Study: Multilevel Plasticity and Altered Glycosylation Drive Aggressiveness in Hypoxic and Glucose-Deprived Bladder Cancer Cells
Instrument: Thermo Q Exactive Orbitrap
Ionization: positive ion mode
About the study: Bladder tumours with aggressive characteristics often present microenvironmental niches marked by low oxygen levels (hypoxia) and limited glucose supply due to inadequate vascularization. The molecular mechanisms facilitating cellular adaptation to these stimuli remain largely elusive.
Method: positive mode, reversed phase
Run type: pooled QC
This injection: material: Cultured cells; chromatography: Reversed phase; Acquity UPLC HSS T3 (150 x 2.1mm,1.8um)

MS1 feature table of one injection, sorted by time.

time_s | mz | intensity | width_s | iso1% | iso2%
76 | 271.263 | 1.1e5 | 46 | - | -
76 | 106.943 | 9.7e4 | 9 | - | -
76 | 117.091 | 9.4e4 | 68 | - | -
76 | 128.942 | 9.2e4 | 21 | - | -
76 | 215.164 | 9.2e4 | 67 | - | -
76 | 195.174 | 8.3e4 | 58 | - | -
76 | 119.029 | 7.3e4 | 9 | - | -
77 | 146.997 | 2.3e5 | 6 | - | -
77 | 202.987 | 2.1e5 | 8 | - | -
77 | 89.060 | 1.7e5 | 62 | - | -
77 | 128.959 | 1.1e5 | 23 | - | -
77 | 143.143 | 7.6e4 | 18 | - | -
77 | 193.159 | 6.9e4 | 35 | - | -
77 | 97.029 | 6.8e4 | 16 | - | -
78 | 119.049 | 3.6e5 | 5 | - | -
78 | 83.086 | 9.8e4 | 67 | - | -
78 | 91.055 | 9.3e4 | 97 | - | -
78 | 129.055 | 8.3e4 | 58 | - | -
78 | 74.069 | 7.6e4 | 49 | - | -
80 | 137.057 | 3.3e5 | 6 | - | -
80 | 155.143 | 7.3e4 | 35 | - | -
81 | 112.956 | 2.9e5 | 66 | - | -
82 | 90.009 | 1.4e5 | 12 | - | -
82 | 96.972 | 7.3e4 | 25 | - | -
83 | 136.012 | 3.7e5 | 23 | - | -
83 | 113.957 | 2.7e5 | 23 | - | -
83 | 120.016 | 1.1e5 | 45 | - | -
83 | 114.085 | 7.6e4 | 28 | - | -
83 | 105.034 | 6.7e4 | 30 | - | -
83 | 142.967 | 6.5e4 | 39 | - | -
85 | 208.944 | 2.0e5 | 53 | - | -
85 | 148.018 | 2.0e5 | 139 | - | -
85 | 130.976 | 1.0e5 | 47 | - | -
85 | 84.086 | 7.2e4 | 37 | - | -
86 | 136.030 | 3.5e5 | 26 | - | -
86 | 100.025 | 2.2e5 | 201 | - | -
86 | 176.972 | 1.2e5 | 50 | - | -
86 | 120.031 | 9.8e4 | 18 | - | -
86 | 141.952 | 7.8e4 | 27 | - | -
86 | 149.034 | 7.2e4 | 39 | - | -
86 | 130.927 | 5.8e4 | 13 | - | -
87 | 232.027 | 2.0e5 | 10 | - | -
87 | 90.009 | 1.5e5 | 10 | - | -
87 | 156.966 | 1.4e5 | 45 | - | -
87 | 216.054 | 1.2e5 | 9 | - | -
87 | 136.039 | 9.6e4 | 9 | - | -
87 | 462.146 | 9.6e4 | 88 | - | -
87 | 131.086 | 7.2e4 | 10 | - | -
87 | 108.045 | 6.7e4 | 37 | - | -
87 | 102.008 | 5.9e4 | 8 | - | -
87 | 182.029 | 5.5e4 | 8 | - | -
89 | 99.014 | 3.1e5 | 14 | - | -
89 | 122.020 | 2.5e5 | 61 | - | -
89 | 213.980 | 2.4e5 | 8 | - | -
89 | 369.013 | 2.1e5 | 5 | - | -
89 | 205.064 | 1.1e5 | 5 | - | -
89 | 163.027 | 8.5e4 | 28 | - | -
89 | 98.507 | 8.4e4 | 54 | - | -
89 | 84.077 | 7.5e4 | 34 | - | -
89 | 106.992 | 6.9e4 | 9 | - | -
89 | 119.989 | 6.2e4 | 33 | - | -
90 | 141.968 | 1.8e5 | 22 | - | -
90 | 236.939 | 8.4e4 | 26 | - | -
90 | 97.102 | 6.2e4 | 21 | - | -
90 | 102.020 | 5.7e4 | 16 | - | -
91 | 179.118 | 1.9e5 | 10 | - | -
91 | 160.069 | 7.7e4 | 54 | - | -
91 | 197.154 | 7.4e4 | 35 | - | -
91 | 80.025 | 5.7e4 | 10 | - | -
92 | 87.005 | 1.2e5 | 58 | - | -
92 | 177.102 | 1.1e5 | 22 | - | -
92 | 120.031 | 9.9e4 | 27 | - | -
92 | 98.518 | 8.2e4 | 18 | - | -
92 | 181.159 | 7.9e4 | 67 | - | -
92 | 132.081 | 6.8e4 | 22 | - | -
92 | 117.960 | 6.7e4 | 17 | - | -
92 | 218.975 | 6.6e4 | 27 | - | -
92 | 107.071 | 6.5e4 | 45 | - | -
94 | 191.024 | 8.8e4 | 50 | - | -
94 | 183.138 | 6.5e4 | 12 | - | -
94 | 114.099 | 6.4e4 | 40 | - | -
95 | 113.933 | 1.4e5 | 18 | - | -
95 | 218.984 | 1.3e5 | 133 | - | -
95 | 98.516 | 7.6e4 | 21 | - | -
95 | 195.925 | 7.3e4 | 10 | - | -
96 | 219.898 | 1.2e5 | 80 | - | -
96 | 141.965 | 1.2e5 | 232 | - | -
96 | 141.969 | 1.1e5 | 41 | - | -
96 | 318.886 | 8.1e4 | 26 | - | -
96 | 141.006 | 7.1e4 | 10 | - | -
98 | 173.078 | 1.7e5 | 9 | - | -
98 | 164.107 | 1.1e5 | 21 | - | -
98 | 223.919 | 1.0e5 | 37 | - | -
98 | 237.908 | 8.9e4 | 44 | - | -
98 | 151.096 | 8.6e4 | 19 | - | -
98 | 261.888 | 6.9e4 | 21 | - | -
98 | 125.994 | 6.8e4 | 31 | - | -
98 | 200.972 | 6.7e4 | 9 | - | -
98 | 173.957 | 6.1e4 | 14 | - | -
98 | 224.927 | 6.1e4 | 12 | - | -
